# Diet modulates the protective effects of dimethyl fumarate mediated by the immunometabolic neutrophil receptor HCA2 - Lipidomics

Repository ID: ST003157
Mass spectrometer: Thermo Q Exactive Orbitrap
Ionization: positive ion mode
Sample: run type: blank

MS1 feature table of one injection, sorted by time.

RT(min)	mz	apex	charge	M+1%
35.34	771.857	2.6e4	-	-
35.34	811.853	2.3e4	-	-
35.34	932.794	2.2e4	-	-
35.37	918.812	3.4e4	-	-
35.37	827.709	2.3e4	-	-
35.39	1125.796	3.2e4	-	-
35.39	539.521	2.7e4	-	-
35.39	1057.800	2.6e4	-	-
35.39	1209.783	2.5e4	-	-
35.41	465.449	1.8e5	-	-
35.41	664.679	1.8e5	-	-
35.41	706.933	2.6e4	-	-
35.41	651.667	2.4e4	-	-
35.43	558.857	2.2e4	-	-
35.45	687.645	3.3e4	-	-
35.45	975.815	2.6e4	-	-
35.47	659.613	4.2e4	-	-
35.47	897.069	2.6e4	-	-
35.47	842.908	2.4e4	-	-
35.47	509.957	2.3e4	-	-
35.50	743.707	2.3e4	-	-
35.50	791.826	2.2e4	-	-
35.52	1193.779	2.9e4	-	-
35.52	516.904	2.3e4	-	-
35.54	678.628	3.6e4	-	-
35.54	640.860	2.3e4	-	-
35.56	1396.752	2.6e4	-	-
35.56	1209.781	2.5e4	-	-
35.56	1043.800	2.5e4	-	-
35.56	1022.821	2.4e4	-	-
35.58	493.499	2.0e5	-	-
35.58	1057.818	3.2e4	-	-
35.58	715.676	2.6e4	-	-
35.58	965.056	2.3e4	-	-
35.58	888.929	2.3e4	-	-
35.58	540.948	2.3e4	-	-
35.60	1030.818	2.5e4	-	-
35.60	966.782	2.2e4	-	-
35.62	479.483	3.8e4	-	-
35.62	623.636	3.1e4	-	-
35.62	626.845	2.6e4	-	-
35.62	1314.750	2.2e4	-	-
35.64	608.616	2.8e5	1	48
35.64	665.682	9.6e4	-	-
35.64	578.577	8.9e4	-	-
35.64	451.433	3.5e4	-	-
35.64	1006.829	2.7e4	-	-
35.64	632.652	2.6e4	-	-
35.64	1155.810	2.5e4	-	-
35.64	1193.788	2.2e4	-	-
35.64	818.781	2.2e4	-	-
35.67	1264.764	3.2e4	-	-
35.67	805.839	3.1e4	-	-
35.67	394.301	3.0e4	-	-
35.67	1220.823	2.2e4	-	-
35.70	493.910	3.3e4	-	-
35.70	494.501	3.2e4	-	-
35.70	551.546	2.9e4	-	-
35.70	713.846	2.8e4	-	-
35.70	340.157	2.2e4	-	-
35.72	523.935	7.1e4	-	-
35.72	555.925	4.8e4	-	-
35.72	507.925	4.3e4	-	-
35.72	513.842	3.8e4	-	-
35.72	547.489	3.5e4	-	-
35.72	496.907	3.3e4	-	-
35.72	558.902	2.9e4	-	-
35.72	681.484	2.6e4	-	-
35.72	734.757	2.6e4	-	-
35.72	1139.809	2.2e4	-	-
35.74	727.897	2.2e4	-	-
35.77	637.650	1.1e5	-	-
35.77	900.801	4.0e4	1	61
35.77	874.784	3.8e4	-	-
35.77	879.740	2.6e4	-	-
35.77	523.863	2.6e4	-	-
35.77	930.848	2.2e4	-	-
35.77	857.829	2.2e4	-	-
35.79	601.931	1.1e5	1	20
35.79	559.884	3.2e4	-	-
35.79	708.511	2.8e4	-	-
35.79	541.910	2.7e4	-	-
35.79	537.952	2.7e4	-	-
35.79	507.889	2.7e4	-	-
35.79	591.887	2.6e4	-	-
35.79	1111.773	2.5e4	-	-
35.79	523.972	2.4e4	-	-
35.79	699.831	2.4e4	-	-
35.79	542.876	2.4e4	-	-
35.79	407.008	2.4e4	-	-
35.79	535.824	2.3e4	-	-
35.79	785.847	2.3e4	-	-
35.81	678.693	4.2e4	-	-
35.81	507.514	2.8e4	-	-
35.81	1048.784	2.8e4	-	-
35.81	567.552	2.4e4	-	-
35.83	677.624	7.4e4	-	-
35.83	591.589	2.6e4	-	-
35.83	621.600	2.6e4	-	-
35.85	858.837	2.2e4	-	-
35.87	870.854	2.3e4	-	-
35.89	465.467	2.1e5	-	-
35.89	1209.781	2.3e4	-	-
35.91	511.490	2.8e4	-	-
35.91	921.822	2.5e4	-	-
35.91	1043.786	2.4e4	-	-
35.94	604.620	4.6e4	-	-
35.94	1087.823	2.3e4	-	-
35.96	886.849	2.4e4	-	-
35.98	815.066	2.3e4	-	-
35.98	496.421	2.2e4	-	-
36.00	762.819	2.3e4	-	-
36.00	839.844	2.2e4	-	-
36.02	1019.836	2.4e4	-	-
36.02	964.868	2.3e4	-	-
36.04	521.530	1.0e5	-	-
36.04	975.813	2.4e4	-	-
36.04	656.582	2.3e4	-	-
36.07	498.843	2.8e4	-	-
36.09	721.744	5.6e4	1	31
36.09	905.834	2.5e4	-	-
36.09	829.855	2.4e4	-	-
36.12	571.822	2.3e4	-	-
36.12	845.806	2.3e4	-	-
36.14	494.850	3.1e4	-	-
36.16	631.582	5.3e4	-	-
36.16	1071.815	2.5e4	-	-
36.16	462.503	2.4e4	-	-
36.16	607.609	2.2e4	-	-
36.16	966.783	2.2e4	-	-
36.18	323.951	2.6e4	-	-
36.18	693.619	2.2e4	-	-
36.20	577.593	3.0e4	-	-
36.20	785.846	2.6e4	-	-
36.20	952.813	2.2e4	-	-
36.23	548.558	1.5e5	-	-
36.23	496.491	4.1e4	-	-
36.25	553.556	2.2e5	-	-
36.25	593.530	1.4e5	-	-
36.25	692.710	1.3e5	-	-
36.25	478.480	8.5e4	-	-
36.25	450.449	7.5e4	-	-
36.25	706.725	2.9e4	-	-
36.25	703.868	2.4e4	-	-
36.27	748.772	7.6e4	-	-
36.27	534.543	3.4e4	-	-
36.27	406.440	3.3e4	-	-
36.27	706.659	3.0e4	-	-
36.27	938.841	2.5e4	-	-
36.27	309.935	2.2e4	-	-
36.31	636.647	2.4e5	-	-
36.31	541.874	1.2e5	-	-
36.31	587.915	1.2e5	-	-
36.31	555.889	9.7e4	-	-
36.31	549.840	7.1e4	-	-
36.31	481.888	6.2e4	-	-
36.31	481.852	5.6e4	-	-
36.31	535.788	5.6e4	-	-
36.31	569.941	3.7e4	-	-
36.31	581.885	3.5e4	-	-
36.31	541.947	3.4e4	-	-
36.31	1139.805	2.9e4	-	-
36.31	591.887	2.5e4	-	-
36.31	309.972	2.4e4	-	-
36.31	699.830	2.3e4	-	-
36.31	338.003	2.3e4	-	-
36.33	520.527	2.6e5	-	-
36.33	495.904	2.0e5	-	-
36.33	509.920	1.8e5	1	18
36.33	495.868	1.1e5	-	-
36.33	550.546	1.0e5	-	-
36.33	527.858	9.9e4	-	-
36.33	573.899	7.0e4	-	-
36.33	563.856	6.5e4	-	-
36.33	555.961	6.0e4	-	-
36.33	615.947	5.3e4	-	-
36.33	776.803	4.9e4	-	-
36.33	549.804	4.7e4	-	-
36.33	407.044	4.0e4	-	-
36.33	830.806	3.7e4	-	-
36.33	638.653	3.6e4	-	-
36.33	509.957	3.5e4	-	-
36.33	434.472	3.4e4	-	-
36.33	545.869	3.2e4	-	-
36.33	649.872	3.2e4	-	-
36.33	508.866	2.9e4	-	-
36.33	512.893	2.8e4	-	-
36.33	595.901	2.8e4	-	-
36.33	713.882	2.8e4	-	-
36.33	879.740	2.8e4	-	-
36.33	746.765	2.8e4	-	-
36.33	535.824	2.6e4	-	-
36.33	477.858	2.5e4	-	-
36.33	557.806	2.4e4	-	-
36.33	385.346	2.2e4	-	-
36.33	855.740	2.2e4	-	-
36.36	549.562	5.9e4	-	-
36.36	650.662	5.0e4	-	-
36.36	479.464	4.8e4	-	-
36.36	717.859	2.5e4	-	-
